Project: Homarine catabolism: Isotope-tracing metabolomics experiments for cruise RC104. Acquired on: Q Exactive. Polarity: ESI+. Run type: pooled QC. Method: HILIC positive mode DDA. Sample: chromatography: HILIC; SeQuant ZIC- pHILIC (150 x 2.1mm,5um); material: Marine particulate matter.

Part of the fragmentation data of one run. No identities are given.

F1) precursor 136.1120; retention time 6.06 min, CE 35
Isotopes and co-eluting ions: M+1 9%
peaks:
  121.089: 2
  136.112: 100

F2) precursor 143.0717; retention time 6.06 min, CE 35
peaks:
  98.073: 10
  98.079: 4
  99.049: 8
  99.055: 4
  99.076: 9
  99.082: 2
  100.052: 17
  100.058: 4
  101.055: 4
  128.047: 7
  129.050: 4
  143.072: 100

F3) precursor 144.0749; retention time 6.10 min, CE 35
peaks:
  99.076: 7
  99.082: 5
  100.052: 6
  100.058: 6
  100.079: 3
  100.086: 1
  101.055: 6
  101.061: 3
  102.059: 1
  129.050: 3
  129.056: 2
  130.053: 2
  144.075: 100

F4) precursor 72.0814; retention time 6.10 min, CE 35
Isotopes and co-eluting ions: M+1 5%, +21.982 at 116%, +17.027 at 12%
peaks:
  53.039: 1
  55.055: 16
  56.050: 1
  57.058: 6
  72.081: 100

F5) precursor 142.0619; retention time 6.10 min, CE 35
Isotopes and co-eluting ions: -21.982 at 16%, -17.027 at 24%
peaks:
  97.069: 2
  97.076: 1
  98.045: 1
  98.073: 3
  99.049: 5
  100.052: 2
  127.043: 2
  128.047: 2
  142.062: 100

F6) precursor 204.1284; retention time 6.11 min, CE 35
peaks:
  59.061: 8
  146.075: 100

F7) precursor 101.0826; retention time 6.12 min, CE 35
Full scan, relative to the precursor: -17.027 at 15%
peaks:
  57.053: 1
  59.061: 1
  72.072: 1
  84.081: 1
  101.083: 100

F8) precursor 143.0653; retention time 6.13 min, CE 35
peaks:
  98.073: 3
  98.079: 1
  99.049: 3
  99.055: 1
  99.076: 3
  100.052: 4
  100.058: 1
  101.055: 1
  128.047: 2
  128.053: 1
  129.050: 1
  143.065: 100

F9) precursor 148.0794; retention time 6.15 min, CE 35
peaks:
  101.083: 5
  102.059: 7
  106.905: 2
  123.964: 1
  124.968: 1
  130.029: 1
  131.056: 2
  133.061: 1
  148.080: 100

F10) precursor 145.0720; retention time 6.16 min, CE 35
peaks:
  100.079: 5
  100.086: 4
  101.055: 5
  101.061: 5
  101.083: 1
  102.059: 2
  121.966: 1
  130.053: 3
  130.059: 2
  131.057: 1
  145.072: 100

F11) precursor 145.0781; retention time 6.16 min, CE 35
peaks:
  100.079: 7
  100.086: 5
  101.055: 8
  101.061: 6
  101.083: 2
  102.059: 4
  121.966: 3
  130.053: 5
  130.059: 3
  145.078: 100

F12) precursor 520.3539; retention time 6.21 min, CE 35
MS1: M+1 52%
peaks:
  50.931: 26
  78.081: 26
  151.819: 30
  223.210: 32
  251.047: 64
  295.950: 29
  307.111: 37
  363.172: 100
  398.359: 28
  419.233: 48
  475.298: 56

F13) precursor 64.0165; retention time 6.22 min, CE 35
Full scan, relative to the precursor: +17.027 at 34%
peaks:
  51.828: 76
  53.179: 74
  59.540: 100
  61.465: 72

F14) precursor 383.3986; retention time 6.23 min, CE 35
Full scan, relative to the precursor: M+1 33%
peaks:
  78.995: 8
  106.933: 7
  123.905: 6
  128.954: 13
  176.985: 6
  193.133: 41
  196.169: 9
  214.271: 100
  282.807: 8
  292.111: 7
  301.997: 15
  313.176: 13
  365.865: 10

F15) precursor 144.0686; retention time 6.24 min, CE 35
peaks:
  99.076: 4
  100.058: 4
  100.079: 2
  101.055: 4
  121.966: 1
  129.050: 2
  130.053: 1
  144.069: 100

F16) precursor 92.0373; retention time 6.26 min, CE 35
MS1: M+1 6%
peaks:
  52.019: 100
  65.027: 13
  79.109: 7
  92.037: 13

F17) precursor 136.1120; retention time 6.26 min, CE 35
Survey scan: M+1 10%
peaks:
  121.089: 2
  136.112: 100

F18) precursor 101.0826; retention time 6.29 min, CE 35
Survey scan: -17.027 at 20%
peaks:
  59.061: 1
  101.083: 100

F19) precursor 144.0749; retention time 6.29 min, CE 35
peaks:
  99.076: 5
  99.082: 5
  100.052: 5
  100.058: 5
  100.079: 3
  100.086: 1
  101.055: 6
  101.061: 3
  102.059: 1
  121.966: 1
  129.050: 3
  129.056: 3
  130.053: 2
  144.075: 100

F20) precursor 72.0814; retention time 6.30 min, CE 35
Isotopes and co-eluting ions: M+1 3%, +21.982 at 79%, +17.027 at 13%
peaks:
  55.055: 16
  56.050: 1
  57.058: 6
  70.066: 1
  72.081: 100

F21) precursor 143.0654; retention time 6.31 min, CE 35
peaks:
  98.073: 3
  98.079: 1
  99.049: 3
  99.055: 1
  99.076: 3
  100.052: 5
  100.058: 1
  101.055: 1
  128.047: 2
  128.053: 1
  129.050: 2
  143.066: 100

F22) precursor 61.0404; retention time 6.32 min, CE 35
peaks:
  61.040: 100

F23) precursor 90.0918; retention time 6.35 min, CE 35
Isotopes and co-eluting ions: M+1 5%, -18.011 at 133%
peaks:
  70.066: 5
  72.081: 100
  90.092: 72

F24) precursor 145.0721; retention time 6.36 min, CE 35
peaks:
  100.079: 5
  100.086: 3
  101.055: 5
  101.061: 4
  101.083: 1
  102.059: 3
  121.966: 2
  130.053: 3
  130.059: 2
  131.057: 1
  145.072: 100

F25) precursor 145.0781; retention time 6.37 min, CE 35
peaks:
  100.079: 10
  100.086: 6
  101.055: 10
  101.061: 10
  101.083: 2
  102.059: 5
  121.966: 4
  130.053: 5
  130.060: 4
  145.078: 100

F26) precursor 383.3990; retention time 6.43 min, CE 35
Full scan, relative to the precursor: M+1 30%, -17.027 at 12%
peaks:
  72.978: 8
  91.921: 8
  128.954: 16
  165.139: 8
  193.134: 40
  213.196: 9
  214.259: 15
  214.269: 100
  236.997: 8
  301.998: 11
  313.176: 17
  346.294: 7

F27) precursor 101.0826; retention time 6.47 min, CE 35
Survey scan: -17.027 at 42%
peaks:
  59.061: 2
  67.053: 1
  69.898: 1
  72.876: 1
  74.097: 2
  74.984: 1
  101.083: 100

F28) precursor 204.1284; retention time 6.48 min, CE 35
peaks:
  59.061: 10
  103.102: 2
  136.949: 3
  144.927: 2
  146.075: 100
  152.015: 2
  162.100: 3

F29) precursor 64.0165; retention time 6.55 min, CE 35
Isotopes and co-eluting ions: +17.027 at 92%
peaks:
  58.363: 85
  61.016: 100
  64.019: 89

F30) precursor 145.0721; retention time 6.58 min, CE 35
peaks:
  62.930: 1
  100.079: 5
  100.086: 3
  101.055: 6
  101.061: 4
  101.083: 1
  102.059: 3
  121.966: 8
  130.053: 3
  130.059: 2
  131.057: 1
  145.072: 100

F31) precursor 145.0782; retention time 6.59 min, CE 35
peaks:
  62.930: 2
  100.079: 9
  100.086: 6
  101.055: 11
  101.061: 10
  101.083: 2
  102.059: 5
  121.966: 16
  130.053: 5
  130.059: 3
  131.057: 1
  145.078: 100

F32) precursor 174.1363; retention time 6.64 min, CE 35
peaks:
  86.097: 2
  100.076: 2
  110.060: 3
  125.047: 4
  127.125: 14
  128.131: 100
  174.136: 8

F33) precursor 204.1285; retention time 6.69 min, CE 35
peaks:
  56.926: 6
  79.059: 7
  95.961: 5
  101.016: 6
  144.102: 8
  144.928: 8
  146.075: 100
  162.099: 9
  186.113: 10
  198.974: 7

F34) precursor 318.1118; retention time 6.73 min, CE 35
peaks:
  128.954: 23
  219.017: 17
  220.855: 27
  226.107: 14
  248.043: 42
  270.065: 22
  272.045: 19
  272.149: 20
  288.074: 23
  290.091: 75
  295.096: 81
  300.144: 30
  313.106: 100
  318.112: 23

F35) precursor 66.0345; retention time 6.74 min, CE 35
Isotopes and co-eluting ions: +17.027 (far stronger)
peaks:
  50.834: 2
  54.444: 3
  63.118: 2
  66.035: 100

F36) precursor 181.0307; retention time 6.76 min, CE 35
peaks:
  56.966: 4
  62.982: 49
  75.928: 4
  107.946: 4
  116.972: 4
  116.998: 6
  134.878: 5
  134.999: 82
  153.009: 100
  158.015: 34
  163.061: 18
  163.068: 4
  176.026: 59
  181.032: 11

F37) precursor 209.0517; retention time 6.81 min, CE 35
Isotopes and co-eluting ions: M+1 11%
peaks:
  78.012: 8
  85.117: 8
  101.141: 8
  111.144: 11
  121.993: 15
  145.009: 100
  163.020: 82
  168.025: 25

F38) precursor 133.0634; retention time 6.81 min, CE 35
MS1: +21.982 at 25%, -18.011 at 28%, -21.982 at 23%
peaks:
  56.085: 55
  88.022: 75
  92.051: 54
  109.949: 100
  131.019: 57

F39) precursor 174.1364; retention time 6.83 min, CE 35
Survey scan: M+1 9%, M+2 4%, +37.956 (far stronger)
peaks:
  127.125: 16
  128.131: 100
  137.087: 2
  174.137: 10

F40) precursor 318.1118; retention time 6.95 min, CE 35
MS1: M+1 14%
peaks:
  128.953: 20
  215.052: 68
  230.034: 17
  248.043: 41
  254.033: 24
  268.049: 14
  270.064: 31
  272.044: 16
  288.075: 15
  290.090: 58
  295.096: 59
  300.144: 22
  313.106: 100
  318.112: 26

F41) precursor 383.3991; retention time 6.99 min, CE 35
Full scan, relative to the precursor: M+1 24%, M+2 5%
peaks:
  62.887: 20
  75.086: 23
  128.143: 23
  171.183: 27
  193.134: 100
  219.854: 25
  219.865: 81
  273.988: 23
  282.020: 23
  291.241: 23
  313.175: 60
  365.207: 54

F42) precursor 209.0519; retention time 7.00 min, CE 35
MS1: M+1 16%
peaks:
  64.082: 8
  120.027: 9
  121.994: 15
  128.148: 8
  128.953: 10
  140.004: 14
  145.009: 100
  163.020: 85
  168.025: 30
  186.035: 13

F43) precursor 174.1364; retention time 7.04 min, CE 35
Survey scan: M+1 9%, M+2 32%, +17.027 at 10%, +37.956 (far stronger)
peaks:
  58.066: 2
  70.066: 2
  114.055: 2
  127.125: 20
  128.131: 100
  174.137: 8

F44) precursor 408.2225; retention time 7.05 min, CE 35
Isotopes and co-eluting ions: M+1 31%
peaks:
  63.708: 83
  66.599: 83
  69.220: 87
  69.257: 92
  69.403: 83
  71.486: 89
  72.264: 87
  82.616: 89
  85.509: 84
  86.743: 89
  96.941: 83
  144.354: 85
  154.701: 82
  307.322: 100

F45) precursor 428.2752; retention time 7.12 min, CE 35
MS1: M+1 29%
peaks:
  144.908: 59
  146.976: 54
  147.812: 57
  198.796: 58
  272.211: 59
  325.329: 100
  356.884: 57

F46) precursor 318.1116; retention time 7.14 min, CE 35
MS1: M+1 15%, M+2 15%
peaks:
  128.954: 23
  219.017: 18
  230.033: 19
  248.044: 43
  254.033: 31
  270.065: 20
  272.044: 20
  272.080: 17
  288.075: 15
  290.091: 75
  295.096: 72
  300.144: 27
  313.107: 100
  318.112: 26

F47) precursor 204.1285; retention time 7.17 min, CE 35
peaks:
  57.052: 9
  80.948: 10
  119.973: 10
  136.950: 12
  144.928: 20
  146.076: 100
  162.100: 13
  162.930: 13
  180.940: 20

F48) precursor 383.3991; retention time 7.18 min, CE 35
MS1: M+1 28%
peaks:
  63.004: 21
  63.926: 24
  77.000: 24
  133.891: 22
  186.148: 30
  193.134: 82
  219.230: 100
  272.193: 26
  313.177: 74
  365.208: 31
  379.759: 26

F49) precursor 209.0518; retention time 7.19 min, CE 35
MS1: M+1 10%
peaks:
  63.934: 8
  70.946: 7
  121.130: 7
  136.017: 7
  140.004: 13
  145.009: 100
  148.012: 6
  153.110: 11
  163.020: 73
  168.025: 31
  176.146: 7
  181.073: 7
  186.035: 8
  186.079: 12

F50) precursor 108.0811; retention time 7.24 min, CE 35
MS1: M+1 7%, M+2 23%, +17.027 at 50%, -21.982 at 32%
peaks:
  63.884: 1
  108.081: 100

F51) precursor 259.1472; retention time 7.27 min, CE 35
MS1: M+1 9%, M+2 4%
peaks:
  78.973: 18
  114.092: 58
  161.096: 17
  162.848: 19
  212.976: 100
  217.159: 49
  231.174: 22
  235.992: 97

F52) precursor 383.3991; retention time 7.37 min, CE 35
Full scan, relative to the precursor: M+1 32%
peaks:
  54.964: 21
  79.111: 22
  93.991: 23
  97.026: 18
  119.010: 21
  193.133: 84
  196.169: 23
  219.219: 100
  313.175: 41
  359.007: 25
  365.206: 28

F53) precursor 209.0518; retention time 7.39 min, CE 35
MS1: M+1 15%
peaks:
  78.911: 8
  101.025: 7
  121.993: 11
  145.009: 100
  149.079: 9
  150.078: 8
  153.037: 7
  153.110: 8
  159.013: 8
  163.020: 91
  168.025: 29
  186.079: 9
  192.137: 7

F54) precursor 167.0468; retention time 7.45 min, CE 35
peaks:
  95.061: 4
  102.022: 24
  109.076: 100
  120.033: 18
  121.993: 11
  122.012: 9
  125.038: 3
  127.073: 20
  140.004: 16
  140.022: 4
  145.009: 33
  145.028: 29
  163.020: 39
  163.038: 11

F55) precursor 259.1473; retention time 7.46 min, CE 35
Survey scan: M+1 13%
peaks:
  64.034: 19
  64.036: 16
  78.987: 15
  79.003: 14
  88.062: 17
  96.898: 18
  114.092: 27
  160.814: 16
  212.976: 100
  215.937: 56
  215.950: 84
  217.158: 33
  235.992: 78

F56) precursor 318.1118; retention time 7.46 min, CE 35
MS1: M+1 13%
peaks:
  128.953: 13
  218.768: 22
  230.033: 15
  248.044: 37
  254.033: 18
  270.065: 16
  272.044: 15
  272.080: 13
  288.075: 11
  290.090: 71
  295.095: 58
  300.144: 16
  313.106: 100
  318.112: 21

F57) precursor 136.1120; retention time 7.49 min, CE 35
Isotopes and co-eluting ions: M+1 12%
peaks:
  121.089: 2
  136.112: 100

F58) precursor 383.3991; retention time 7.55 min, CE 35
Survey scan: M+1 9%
peaks:
  72.930: 17
  87.018: 16
  93.064: 17
  148.892: 17
  193.134: 62
  217.200: 100
  220.112: 18
  261.080: 18
  289.920: 21
  317.996: 19

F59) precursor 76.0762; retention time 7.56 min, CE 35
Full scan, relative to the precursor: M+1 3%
peaks:
  58.066: 98
  59.074: 100
  76.076: 73

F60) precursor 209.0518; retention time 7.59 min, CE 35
peaks:
  64.019: 8
  79.108: 7
  98.873: 7
  100.025: 7
  121.994: 11
  127.149: 9
  140.004: 11
  145.009: 100
  163.020: 90
  164.107: 8
  168.025: 23
  186.036: 14
  186.079: 18
  195.085: 8

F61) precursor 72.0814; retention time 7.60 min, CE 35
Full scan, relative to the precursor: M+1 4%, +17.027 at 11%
peaks:
  55.055: 17
  56.050: 1
  57.058: 6
  72.081: 100

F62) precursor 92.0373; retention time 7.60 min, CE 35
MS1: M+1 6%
peaks:
  52.019: 100
  65.027: 18
  71.890: 7
  92.037: 12

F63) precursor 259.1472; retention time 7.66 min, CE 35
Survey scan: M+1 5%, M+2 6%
peaks:
  63.957: 11
  114.092: 13
  120.889: 12
  198.243: 12
  203.181: 13
  212.977: 100
  217.158: 24
  219.946: 12
  231.175: 22
  235.954: 13
  235.992: 59
  241.158: 15
  245.992: 12
  252.792: 11

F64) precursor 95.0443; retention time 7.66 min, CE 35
peaks:
  53.998: 9
  54.035: 20
  59.898: 4
  67.055: 6
  68.050: 13
  71.030: 13
  72.029: 100
  80.035: 6
  81.034: 35
  83.038: 8

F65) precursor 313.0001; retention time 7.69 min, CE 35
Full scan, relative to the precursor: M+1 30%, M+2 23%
peaks:
  91.055: 100
  128.953: 46
  148.112: 30
  149.024: 39
  152.147: 22
  176.025: 30
  193.134: 72
  197.055: 19
  204.144: 20
  212.786: 23
  239.139: 24
  259.259: 18
  279.805: 24
  286.926: 26

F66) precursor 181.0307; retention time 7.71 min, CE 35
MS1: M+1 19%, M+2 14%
peaks:
  116.989: 3
  134.999: 75
  153.009: 100
  158.015: 35
  176.025: 56
  181.031: 5

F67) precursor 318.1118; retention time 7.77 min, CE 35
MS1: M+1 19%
peaks:
  219.017: 10
  230.033: 12
  248.044: 36
  254.033: 16
  270.064: 18
  272.044: 17
  272.080: 13
  288.075: 11
  290.090: 71
  294.924: 9
  295.096: 63
  300.143: 8
  313.107: 100
  318.113: 22

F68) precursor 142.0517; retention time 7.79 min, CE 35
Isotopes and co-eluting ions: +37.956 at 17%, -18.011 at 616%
peaks:
  71.098: 54
  79.047: 47
  82.894: 42
  96.081: 69
  98.079: 67
  136.996: 100

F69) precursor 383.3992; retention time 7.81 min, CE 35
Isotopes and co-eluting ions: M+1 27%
peaks:
  100.105: 17
  128.967: 19
  185.223: 18
  193.134: 100
  216.142: 19
  220.179: 74
  266.140: 24
  281.249: 19
  306.228: 18
  313.175: 32
  346.281: 18

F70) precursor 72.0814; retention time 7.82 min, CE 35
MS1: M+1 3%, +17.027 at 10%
peaks:
  53.039: 1
  55.055: 17
  56.050: 1
  57.058: 6
  72.081: 100

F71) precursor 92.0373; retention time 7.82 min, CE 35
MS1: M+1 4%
peaks:
  52.019: 100
  53.972: 5
  64.063: 7
  65.027: 20
  92.037: 13

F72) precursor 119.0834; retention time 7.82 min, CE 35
peaks:
  58.066: 49
  59.063: 9
  59.069: 68
  59.074: 59
  60.071: 17
  60.077: 100

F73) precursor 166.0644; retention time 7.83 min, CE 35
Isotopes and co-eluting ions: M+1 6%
peaks:
  82.014: 7
  84.012: 5
  100.025: 77
  102.022: 75
  118.035: 64
  120.014: 31
  120.033: 66
  123.040: 11
  125.038: 17
  138.025: 15
  141.051: 11
  143.030: 100
  143.048: 17
  161.041: 35

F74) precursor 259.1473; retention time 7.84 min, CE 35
peaks:
  69.905: 14
  69.948: 12
  69.951: 12
  97.047: 12
  100.140: 13
  158.900: 16
  171.117: 15
  195.858: 13
  212.976: 100
  217.159: 34
  235.954: 18
  235.992: 94

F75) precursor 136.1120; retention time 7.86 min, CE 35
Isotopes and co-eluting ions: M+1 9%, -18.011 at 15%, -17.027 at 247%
peaks:
  121.089: 1
  136.112: 100

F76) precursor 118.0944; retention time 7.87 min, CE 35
peaks:
  58.066: 69
  59.074: 100

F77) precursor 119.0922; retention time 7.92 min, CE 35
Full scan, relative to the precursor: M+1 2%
peaks:
  58.066: 2
  59.063: 1
  59.069: 4
  59.074: 4
  60.071: 1
  60.077: 6
  119.090: 100

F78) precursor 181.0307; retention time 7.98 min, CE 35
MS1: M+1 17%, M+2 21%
peaks:
  116.989: 4
  134.999: 80
  153.009: 100
  158.015: 36
  176.025: 55
  181.031: 8

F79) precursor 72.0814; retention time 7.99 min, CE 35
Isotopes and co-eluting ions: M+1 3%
peaks:
  53.039: 1
  55.055: 19
  57.058: 6
  72.081: 100

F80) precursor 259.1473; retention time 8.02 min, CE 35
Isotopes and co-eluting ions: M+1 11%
peaks:
  53.032: 9
  62.961: 9
  162.156: 11
  194.965: 11
  200.101: 9
  212.976: 100
  217.159: 34
  220.172: 31
  231.174: 12
  235.992: 75
  243.138: 11

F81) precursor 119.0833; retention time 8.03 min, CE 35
peaks:
  58.066: 48
  59.063: 11
  59.069: 66
  59.074: 58
  60.071: 17
  60.077: 100

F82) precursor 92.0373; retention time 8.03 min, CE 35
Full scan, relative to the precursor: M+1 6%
peaks:
  52.019: 100
  64.060: 6
  65.027: 21
  66.022: 11
  73.082: 5
  74.061: 5
  92.037: 8

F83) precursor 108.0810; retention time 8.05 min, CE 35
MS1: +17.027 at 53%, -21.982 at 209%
peaks:
  50.901: 1
  108.081: 100

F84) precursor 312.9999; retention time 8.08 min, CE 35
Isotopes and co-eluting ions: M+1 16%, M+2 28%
peaks:
  56.050: 36
  72.927: 20
  72.992: 19
  91.055: 100
  149.023: 37
  153.009: 18
  158.015: 27
  176.025: 31
  176.107: 18
  193.134: 73
  213.815: 20
  218.842: 40
  218.854: 36
  271.748: 25

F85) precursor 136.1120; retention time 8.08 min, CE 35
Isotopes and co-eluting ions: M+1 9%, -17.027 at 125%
peaks:
  121.089: 2
  136.112: 100

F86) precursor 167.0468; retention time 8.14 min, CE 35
peaks:
  84.012: 7
  102.022: 66
  120.033: 63
  121.994: 19
  122.012: 36
  125.038: 11
  140.004: 23
  140.022: 18
  143.049: 15
  145.009: 68
  145.028: 100
  146.961: 6
  163.020: 69
  163.038: 28

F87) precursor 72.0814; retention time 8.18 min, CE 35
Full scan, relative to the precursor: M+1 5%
peaks:
  53.039: 1
  55.055: 15
  56.050: 1
  57.058: 5
  72.081: 100

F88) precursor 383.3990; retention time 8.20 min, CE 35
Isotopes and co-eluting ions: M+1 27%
peaks:
  52.908: 18
  60.060: 16
  96.068: 20
  147.929: 19
  193.133: 100
  202.783: 18
  215.944: 79
  215.957: 75
  252.865: 20
  278.011: 21
  285.326: 21
  331.941: 19

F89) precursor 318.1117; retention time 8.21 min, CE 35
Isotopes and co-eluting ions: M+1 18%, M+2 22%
peaks:
  219.017: 9
  230.033: 15
  248.044: 59
  254.033: 27
  268.049: 14
  270.064: 25
  272.043: 16
  272.079: 18
  288.075: 15
  290.090: 83
  294.925: 11
  295.096: 81
  313.106: 100
  318.112: 24

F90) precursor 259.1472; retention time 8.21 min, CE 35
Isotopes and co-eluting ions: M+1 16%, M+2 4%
peaks:
  59.081: 8
  69.906: 8
  72.957: 10
  72.974: 8
  73.012: 9
  73.050: 11
  81.054: 9
  113.152: 9
  122.846: 10
  212.976: 100
  215.056: 91
  217.158: 16
  231.174: 12
  235.992: 85

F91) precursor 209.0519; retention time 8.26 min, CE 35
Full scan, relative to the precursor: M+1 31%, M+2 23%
peaks:
  55.085: 7
  79.041: 7
  140.004: 7
  145.009: 100
  163.020: 85
  168.026: 29
  186.078: 14
  187.998: 7
